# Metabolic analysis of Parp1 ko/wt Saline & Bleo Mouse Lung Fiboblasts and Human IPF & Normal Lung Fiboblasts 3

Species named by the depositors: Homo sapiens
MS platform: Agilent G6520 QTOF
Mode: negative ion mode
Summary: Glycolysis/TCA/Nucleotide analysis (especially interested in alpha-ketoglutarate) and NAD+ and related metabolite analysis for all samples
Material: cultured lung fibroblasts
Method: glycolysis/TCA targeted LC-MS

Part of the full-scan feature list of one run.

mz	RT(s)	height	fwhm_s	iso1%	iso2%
284.265	474	1.3e3	14	-	-
390.202	474	1.2e3	12	-	-
227.133	474	9.9e2	11	-	-
385.245	474	8.0e2	24	-	-
168.078	475	1.3e3	14	-	-
794.533	475	1.1e3	26	-	-
381.253	475	9.3e2	24	-	-
569.273	475	9.2e2	22	-	-
183.007	475	9.1e2	8	-	-
820.516	476	2.0e3	25	57	-
723.498	476	1.2e3	26	-	-
249.033	476	8.4e2	5	-	-
282.082	477	1.4e3	16	-	-
870.619	477	1.3e3	27	-	-
484.121	477	1.2e3	12	49	-
404.759	477	8.7e2	9	-	-
1036.069	478	8.2e2	68	-	-
785.973	479	1.5e3	6	-	-
215.031	479	1.0e3	7	-	-
350.204	479	9.8e2	17	-	-
828.988	479	7.8e2	81	-	-
796.517	480	3.3e3	23	55	-
725.518	480	8.1e2	17	48	-
843.592	481	3.6e3	22	60	-
354.235	481	1.9e3	31	-	-
665.211	481	1.1e3	51	-	-
174.092	481	7.8e2	12	-	-
800.549	482	1.0e3	11	-	-
798.527	483	1.3e3	24	-	-
768.523	483	8.0e2	22	-	-
560.151	484	1.6e3	40	-	-
176.988	484	1.5e3	8	-	-
800.543	484	1.3e3	16	-	-
818.576	484	1.0e3	24	-	-
335.223	484	8.5e2	9	-	-
164.073	485	8.7e2	16	-	-
419.223	486	3.4e3	46	-	-
780.481	486	1.5e3	17	41	-
848.543	488	1.4e3	18	-	-
149.058	489	1.4e3	25	-	-
